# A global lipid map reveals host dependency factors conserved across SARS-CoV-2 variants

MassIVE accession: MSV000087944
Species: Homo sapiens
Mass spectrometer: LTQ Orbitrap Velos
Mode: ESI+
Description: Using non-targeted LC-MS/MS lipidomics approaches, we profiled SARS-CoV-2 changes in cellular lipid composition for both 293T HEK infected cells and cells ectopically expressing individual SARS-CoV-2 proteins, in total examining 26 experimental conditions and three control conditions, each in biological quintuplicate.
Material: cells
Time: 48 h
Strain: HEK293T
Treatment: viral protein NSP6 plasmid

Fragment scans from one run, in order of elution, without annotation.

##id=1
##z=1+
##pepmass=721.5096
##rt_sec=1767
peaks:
184.0738 = 878, 397.3615 = 641, 622.4601 = 380, 623.7322 = 727, 649.5900 = 454, 661.7054 = 530
663.5065 = 480, 702.8370 = 999, 703.7108 = 949, 704.7374 = 439
//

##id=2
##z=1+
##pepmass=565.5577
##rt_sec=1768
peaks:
127.0701 = 209, 141.0871 = 237, 155.1385 = 295, 169.0749 = 255, 183.1439 = 221, 253.2488 = 402
281.2181 = 494, 291.2985 = 395, 297.2633 = 435, 309.2377 = 999
//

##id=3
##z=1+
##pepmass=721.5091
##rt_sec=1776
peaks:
184.0980 = 619, 397.3409 = 274, 493.3671 = 257, 635.5338 = 212, 639.1507 = 754, 661.5444 = 287
663.6116 = 999, 702.9200 = 328, 703.7194 = 798, 704.7503 = 321
//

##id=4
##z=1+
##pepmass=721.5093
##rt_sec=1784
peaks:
184.0644 = 607, 397.3505 = 444, 597.7668 = 379, 636.2853 = 327, 639.1218 = 302, 660.9917 = 385
661.9167 = 277, 663.6110 = 407, 702.8332 = 659, 703.7549 = 999
//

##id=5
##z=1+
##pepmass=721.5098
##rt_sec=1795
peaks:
184.0845 = 553, 397.4182 = 280, 580.5169 = 203, 639.2725 = 323, 653.2603 = 362, 661.4987 = 378
663.5280 = 438, 675.6595 = 220, 702.8116 = 347, 703.8841 = 999
//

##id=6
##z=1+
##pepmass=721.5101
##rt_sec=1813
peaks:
184.0372 = 534, 397.3004 = 702, 639.1653 = 812, 653.3084 = 424, 660.5903 = 334, 661.4600 = 314
663.5448 = 999, 702.6633 = 274, 703.7578 = 969, 704.7974 = 342
//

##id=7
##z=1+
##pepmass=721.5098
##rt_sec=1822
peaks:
184.1056 = 999, 397.3471 = 569, 571.2784 = 417, 636.2492 = 398, 639.0792 = 411, 653.1318 = 691
661.3546 = 563, 663.3556 = 741, 702.7985 = 673, 703.5640 = 507
//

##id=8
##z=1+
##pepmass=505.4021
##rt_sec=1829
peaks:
355.0962 = 330, 420.3763 = 365, 423.3076 = 811, 437.2990 = 713, 447.2422 = 999, 459.5190 = 345
486.7648 = 620, 487.4784 = 809, 488.3716 = 715, 497.4285 = 262
//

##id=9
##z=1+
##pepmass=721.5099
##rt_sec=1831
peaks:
184.1106 = 455, 581.5861 = 293, 595.7462 = 371, 636.4479 = 329, 639.3162 = 685, 653.3082 = 404
661.4523 = 476, 663.4489 = 999, 702.7478 = 493, 703.8867 = 617
//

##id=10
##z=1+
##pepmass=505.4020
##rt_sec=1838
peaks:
355.2714 = 264, 423.0941 = 999, 437.1638 = 943, 445.4109 = 705, 446.1397 = 486, 447.1779 = 866
486.9635 = 772, 487.5821 = 653, 488.5329 = 650, 496.8156 = 453
//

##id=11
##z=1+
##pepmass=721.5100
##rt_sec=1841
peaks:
184.0566 = 500, 397.3109 = 422, 581.3904 = 570, 636.2642 = 414, 639.3666 = 853, 661.4200 = 654
663.4653 = 673, 692.8165 = 218, 702.6931 = 289, 703.6360 = 999
//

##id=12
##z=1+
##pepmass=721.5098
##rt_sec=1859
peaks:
184.0358 = 645, 397.2836 = 582, 581.1769 = 227, 601.4875 = 234, 639.2470 = 999, 653.1724 = 576
661.4650 = 937, 663.5159 = 749, 702.6275 = 221, 703.5993 = 763
//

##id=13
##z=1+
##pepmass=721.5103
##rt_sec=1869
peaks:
184.0655 = 824, 397.3340 = 600, 557.0764 = 383, 595.4486 = 497, 635.9937 = 967, 638.8478 = 709
661.4378 = 962, 663.5919 = 999, 702.7427 = 739, 703.7667 = 447
//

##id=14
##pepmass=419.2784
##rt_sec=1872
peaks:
149.0312 = 143, 255.0016 = 798, 268.9896 = 999, 275.2068 = 123, 293.1889 = 118, 301.2273 = 73
336.2874 = 155, 337.1898 = 207, 351.1397 = 75, 401.4018 = 377
//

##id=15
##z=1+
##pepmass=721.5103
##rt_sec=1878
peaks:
184.0431 = 647, 397.3394 = 472, 579.0273 = 357, 597.5643 = 427, 639.0582 = 878, 653.1074 = 532
661.3727 = 940, 663.5714 = 999, 702.7888 = 828, 703.5778 = 704
//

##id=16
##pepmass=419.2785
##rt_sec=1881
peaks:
149.1385 = 92, 187.1543 = 62, 254.0611 = 55, 255.0253 = 744, 268.9940 = 999, 293.2705 = 64
337.2535 = 173, 351.2099 = 51, 361.0506 = 64, 401.4260 = 90
//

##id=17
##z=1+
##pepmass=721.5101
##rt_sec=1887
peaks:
397.4580 = 293, 551.5651 = 214, 579.3571 = 317, 636.3546 = 298, 639.4784 = 906, 649.5247 = 219
653.4607 = 696, 663.4855 = 999, 702.8670 = 579, 703.7305 = 590
//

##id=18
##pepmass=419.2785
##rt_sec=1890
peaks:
149.0463 = 131, 254.9545 = 757, 268.9839 = 999, 275.2137 = 102, 293.0936 = 94, 336.3718 = 124
337.1470 = 145, 351.1062 = 87, 359.1837 = 138, 401.4823 = 122
//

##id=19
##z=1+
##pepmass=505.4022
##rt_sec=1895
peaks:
341.2453 = 296, 369.0753 = 249, 423.2831 = 991, 423.9999 = 165, 437.1599 = 819, 446.3981 = 290
447.4301 = 266, 486.5222 = 281, 487.5786 = 999, 488.4423 = 547
//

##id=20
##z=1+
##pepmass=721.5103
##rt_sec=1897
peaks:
357.3979 = 299, 397.4333 = 282, 480.0834 = 252, 577.4689 = 223, 639.2274 = 999, 653.1541 = 679
661.6799 = 250, 663.2560 = 638, 702.7269 = 393, 703.6912 = 308
//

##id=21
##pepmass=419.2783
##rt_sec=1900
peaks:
149.0872 = 66, 254.9907 = 799, 269.0181 = 999, 275.1697 = 103, 293.2388 = 51, 334.1650 = 54
337.2727 = 144, 351.2628 = 46, 359.4006 = 53, 401.4576 = 215
//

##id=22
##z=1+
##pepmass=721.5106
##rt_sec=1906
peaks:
184.1454 = 933, 397.3368 = 601, 521.4516 = 592, 571.0082 = 684, 623.5440 = 492, 639.3651 = 970
653.5229 = 832, 661.3495 = 670, 663.2935 = 999, 703.6552 = 891
//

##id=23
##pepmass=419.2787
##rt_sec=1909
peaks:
127.0982 = 69, 254.9702 = 670, 268.9168 = 999, 275.1674 = 124, 293.1653 = 67, 337.3518 = 99
350.9852 = 59, 359.1696 = 55, 361.1948 = 61, 401.3202 = 126
//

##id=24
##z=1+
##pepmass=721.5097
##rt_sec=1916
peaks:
184.2198 = 368, 366.3828 = 229, 397.3163 = 536, 581.4275 = 447, 636.5395 = 799, 639.1937 = 999
653.0285 = 739, 663.5408 = 471, 702.7474 = 319, 703.8026 = 338
//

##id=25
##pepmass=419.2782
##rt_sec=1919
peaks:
127.1501 = 92, 149.0644 = 72, 254.9676 = 935, 268.9503 = 999, 275.0677 = 79, 293.3076 = 69
337.1007 = 189, 350.9981 = 84, 359.2884 = 143, 401.3990 = 105
//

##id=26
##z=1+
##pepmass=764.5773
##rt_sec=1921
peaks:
482.1927 = 117, 621.5142 = 101, 623.6447 = 99, 682.0976 = 141, 682.9140 = 122, 696.2341 = 215
704.4454 = 225, 745.6729 = 675, 746.5887 = 999, 747.4967 = 150
//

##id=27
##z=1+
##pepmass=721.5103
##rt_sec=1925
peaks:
184.0559 = 309, 366.3114 = 267, 397.3809 = 316, 443.3134 = 336, 639.2784 = 999, 653.1884 = 350
660.9066 = 321, 663.0909 = 394, 702.6636 = 457, 703.7455 = 656
//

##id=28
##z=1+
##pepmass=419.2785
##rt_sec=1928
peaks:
254.9035 = 873, 268.9491 = 999, 275.2897 = 64, 301.1750 = 43, 336.3693 = 171, 337.1731 = 118
351.0000 = 63, 361.2128 = 56, 400.4305 = 44, 401.3674 = 141
//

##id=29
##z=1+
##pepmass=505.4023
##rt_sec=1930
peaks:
312.1171 = 170, 341.1936 = 159, 355.4002 = 200, 361.0918 = 148, 423.1332 = 816, 437.2308 = 341
445.4101 = 535, 447.0160 = 358, 487.5034 = 999, 488.3985 = 446
//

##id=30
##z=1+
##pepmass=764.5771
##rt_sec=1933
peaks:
184.0986 = 113, 615.0512 = 134, 663.5878 = 204, 679.4149 = 122, 682.2084 = 287, 696.6050 = 129
704.7769 = 294, 745.7165 = 497, 746.5828 = 999, 747.1831 = 124
//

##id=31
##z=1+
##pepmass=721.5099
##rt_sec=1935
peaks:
397.3207 = 329, 437.3082 = 247, 585.0478 = 179, 639.1512 = 999, 653.2712 = 590, 661.5278 = 364
663.5112 = 415, 677.6226 = 310, 703.0190 = 267, 704.0679 = 163
//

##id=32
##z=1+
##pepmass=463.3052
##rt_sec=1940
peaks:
137.9855 = 94, 179.0541 = 195, 380.3487 = 134, 381.0238 = 699, 394.9673 = 999, 403.2389 = 141
405.2846 = 351, 419.0452 = 209, 445.4649 = 473, 446.3120 = 286
//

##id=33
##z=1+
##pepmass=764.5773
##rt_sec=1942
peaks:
615.0413 = 117, 623.8667 = 122, 663.7510 = 116, 679.4611 = 175, 682.4072 = 342, 683.4930 = 137
696.0706 = 170, 704.4387 = 170, 745.6432 = 215, 746.5979 = 999
//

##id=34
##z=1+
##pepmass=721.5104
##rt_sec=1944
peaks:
184.0669 = 353, 397.3611 = 328, 437.3603 = 269, 557.2610 = 270, 638.5515 = 387, 639.3878 = 859
661.2708 = 631, 663.8702 = 283, 676.7084 = 446, 703.6055 = 999
//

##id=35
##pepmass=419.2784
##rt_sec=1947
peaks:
127.1064 = 65, 255.0097 = 808, 268.1536 = 55, 269.0587 = 999, 275.1331 = 58, 293.3259 = 52
301.3637 = 65, 337.1222 = 217, 351.0907 = 65, 401.2764 = 163
//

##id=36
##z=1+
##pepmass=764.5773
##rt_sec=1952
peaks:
620.1738 = 117, 679.1859 = 236, 681.8787 = 152, 696.0016 = 218, 696.9106 = 268, 706.6304 = 148
718.8302 = 136, 745.6840 = 615, 746.6735 = 999, 747.6889 = 169
//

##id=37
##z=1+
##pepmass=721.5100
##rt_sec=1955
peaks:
184.0591 = 547, 364.3517 = 284, 397.2886 = 667, 581.4318 = 312, 639.1076 = 776, 653.2521 = 915
661.3986 = 639, 663.4757 = 964, 702.7298 = 704, 703.6162 = 999
//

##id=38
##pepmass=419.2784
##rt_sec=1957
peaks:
149.1229 = 56, 254.0247 = 36, 254.9962 = 647, 268.9894 = 999, 275.1957 = 52, 293.3011 = 48
336.3855 = 98, 337.1060 = 133, 361.3379 = 84, 401.4598 = 112
//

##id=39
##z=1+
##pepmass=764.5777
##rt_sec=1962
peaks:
624.7245 = 140, 679.2985 = 157, 682.3155 = 205, 683.2694 = 109, 696.2875 = 305, 704.4774 = 213
706.1075 = 179, 745.6221 = 708, 746.5710 = 999, 747.5256 = 162
//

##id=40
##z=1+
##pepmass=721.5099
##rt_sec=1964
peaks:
397.4314 = 999, 533.4602 = 362, 557.1485 = 455, 597.5823 = 339, 638.9343 = 462, 639.5961 = 650
652.7786 = 577, 661.5833 = 737, 663.2325 = 590, 702.7697 = 481
//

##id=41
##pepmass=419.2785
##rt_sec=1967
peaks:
127.0997 = 76, 149.0589 = 78, 254.9336 = 746, 268.9688 = 999, 275.1654 = 109, 301.3335 = 55
336.2295 = 46, 337.2372 = 134, 345.1230 = 59, 401.3845 = 110
//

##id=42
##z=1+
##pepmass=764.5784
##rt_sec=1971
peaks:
520.4861 = 187, 614.2676 = 168, 624.7631 = 175, 663.5315 = 187, 682.2803 = 493, 696.5126 = 206
720.0912 = 168, 745.9251 = 581, 746.5728 = 999, 747.4920 = 396
//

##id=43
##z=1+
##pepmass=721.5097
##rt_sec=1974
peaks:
365.4356 = 360, 397.3257 = 571, 581.2949 = 486, 597.6074 = 434, 639.3558 = 999, 653.0876 = 867
660.9235 = 321, 661.5565 = 674, 663.4498 = 831, 703.6746 = 613
//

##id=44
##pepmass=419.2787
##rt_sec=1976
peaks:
127.1491 = 61, 187.0614 = 57, 255.0121 = 665, 269.0214 = 999, 275.2834 = 83, 336.4056 = 97
337.2068 = 114, 359.2714 = 73, 361.4424 = 46, 401.4747 = 96
//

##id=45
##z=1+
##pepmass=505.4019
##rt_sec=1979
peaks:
341.1758 = 195, 355.2451 = 202, 420.2419 = 172, 423.3206 = 396, 437.1908 = 219, 445.3804 = 365
447.3455 = 259, 487.5409 = 999, 488.4263 = 297, 496.9728 = 230
//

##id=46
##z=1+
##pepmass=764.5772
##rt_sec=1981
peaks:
623.7167 = 195, 624.5163 = 126, 663.5422 = 200, 682.3013 = 139, 683.1542 = 180, 696.3164 = 183
706.7700 = 158, 745.7032 = 444, 746.7134 = 999, 747.5652 = 218
//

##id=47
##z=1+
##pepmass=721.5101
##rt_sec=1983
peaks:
571.2469 = 454, 581.0513 = 369, 585.2121 = 286, 595.4883 = 358, 625.3427 = 487, 639.4423 = 999
653.2010 = 507, 661.3932 = 925, 663.5536 = 562, 703.6852 = 935
//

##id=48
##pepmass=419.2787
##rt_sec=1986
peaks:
149.0302 = 54, 254.1186 = 56, 255.0136 = 752, 269.0267 = 999, 275.1719 = 46, 293.1331 = 101
337.2596 = 185, 351.1424 = 123, 359.3426 = 94, 400.8035 = 58
//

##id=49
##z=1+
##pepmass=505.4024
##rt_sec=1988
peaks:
341.1062 = 358, 363.1251 = 253, 389.1829 = 229, 422.6776 = 382, 423.3304 = 999, 436.9853 = 539
445.1902 = 581, 447.4066 = 798, 487.4985 = 959, 488.5273 = 639
//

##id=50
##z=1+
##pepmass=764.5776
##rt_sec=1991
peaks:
615.0789 = 105, 663.4686 = 167, 679.5679 = 251, 682.2512 = 251, 696.3323 = 81, 704.6063 = 239
706.2763 = 76, 745.6263 = 470, 746.6273 = 999, 747.6002 = 101
//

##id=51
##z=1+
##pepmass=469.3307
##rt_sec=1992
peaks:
170.9450 = 37, 329.2943 = 999, 384.2238 = 27, 387.1527 = 169, 401.0580 = 29, 408.8377 = 31
409.4434 = 53, 411.2281 = 137, 451.3381 = 91, 452.4743 = 27
//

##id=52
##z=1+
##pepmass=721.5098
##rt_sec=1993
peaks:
184.0767 = 266, 571.0033 = 361, 585.1025 = 305, 597.6336 = 300, 636.5414 = 336, 639.0663 = 999
653.4312 = 408, 661.5508 = 316, 663.5049 = 456, 703.6639 = 296
//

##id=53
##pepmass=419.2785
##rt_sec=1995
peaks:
254.9622 = 680, 268.9653 = 999, 275.1667 = 117, 293.2842 = 136, 301.2431 = 64, 336.2133 = 65
337.2048 = 96, 359.1923 = 89, 400.4824 = 64, 401.4080 = 80
//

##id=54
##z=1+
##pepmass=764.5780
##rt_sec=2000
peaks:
575.4136 = 98, 614.1032 = 116, 624.6117 = 127, 638.0214 = 116, 663.5520 = 196, 682.9723 = 254
706.6428 = 112, 707.4903 = 101, 745.6871 = 411, 746.6506 = 999
//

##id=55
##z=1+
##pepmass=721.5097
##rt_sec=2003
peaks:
184.0648 = 466, 397.3386 = 395, 577.3871 = 353, 581.5557 = 466, 639.2237 = 999, 652.8507 = 467
653.5186 = 390, 661.6059 = 411, 663.6486 = 896, 703.6433 = 450
//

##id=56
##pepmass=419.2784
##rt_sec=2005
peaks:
127.1437 = 86, 149.0236 = 152, 254.9434 = 964, 268.9324 = 999, 275.0960 = 117, 301.2676 = 60
336.2982 = 116, 337.0484 = 170, 359.3517 = 111, 360.8688 = 64
//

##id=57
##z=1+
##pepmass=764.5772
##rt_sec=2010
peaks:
331.3035 = 86, 463.4791 = 99, 614.8055 = 97, 627.9896 = 129, 663.5988 = 124, 679.3167 = 111
682.2020 = 260, 706.5800 = 92, 745.6647 = 697, 746.6951 = 999
//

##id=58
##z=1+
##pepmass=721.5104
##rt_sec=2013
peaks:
184.0038 = 305, 366.2852 = 257, 581.3041 = 241, 597.6364 = 267, 636.5155 = 501, 639.2889 = 999
653.2088 = 518, 661.4262 = 385, 663.3829 = 597, 703.7017 = 501
//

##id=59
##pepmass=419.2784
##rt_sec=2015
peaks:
127.0217 = 93, 149.0253 = 73, 187.0438 = 70, 254.9216 = 897, 268.9533 = 999, 293.2118 = 63
337.2180 = 159, 350.9640 = 74, 359.2929 = 128, 401.3431 = 153
//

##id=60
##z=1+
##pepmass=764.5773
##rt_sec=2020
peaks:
614.2649 = 396, 624.3817 = 325, 628.9807 = 245, 663.5568 = 380, 679.3662 = 314, 682.2713 = 253
696.3463 = 438, 706.5185 = 270, 745.6666 = 999, 746.5769 = 974
//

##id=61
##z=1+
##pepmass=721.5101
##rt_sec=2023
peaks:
364.1624 = 521, 437.3730 = 349, 577.4177 = 597, 581.3212 = 477, 636.6512 = 360, 639.3751 = 999
653.0036 = 559, 661.7537 = 475, 663.3691 = 432, 703.5440 = 560
//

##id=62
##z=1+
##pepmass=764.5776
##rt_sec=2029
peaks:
600.3807 = 242, 663.4328 = 357, 678.9803 = 241, 679.8553 = 170, 682.3393 = 320, 696.4340 = 188
704.8025 = 294, 706.5892 = 284, 745.7949 = 510, 746.6682 = 999
//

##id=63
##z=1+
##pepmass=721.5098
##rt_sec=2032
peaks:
184.1252 = 642, 571.2739 = 285, 579.1751 = 236, 581.6384 = 324, 603.0115 = 250, 623.7207 = 273
639.4296 = 999, 653.2331 = 851, 661.6359 = 255, 703.7144 = 706
//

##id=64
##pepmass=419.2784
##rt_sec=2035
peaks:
127.1551 = 77, 149.0714 = 59, 187.0510 = 70, 254.9338 = 610, 269.0459 = 999, 275.2386 = 88
337.0349 = 247, 351.0672 = 50, 361.1704 = 58, 401.3801 = 125
//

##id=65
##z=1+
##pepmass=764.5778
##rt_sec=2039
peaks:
660.4666 = 120, 663.3437 = 95, 682.3633 = 230, 683.0878 = 101, 696.3666 = 93, 705.1832 = 108
706.1996 = 96, 745.6458 = 555, 746.6361 = 999, 747.6096 = 139
//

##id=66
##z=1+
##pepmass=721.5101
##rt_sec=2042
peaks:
184.1515 = 487, 581.4510 = 999, 636.3087 = 495, 638.6428 = 492, 639.4294 = 397, 653.3675 = 533
661.3817 = 463, 663.3734 = 683, 702.8161 = 463, 703.9101 = 696
//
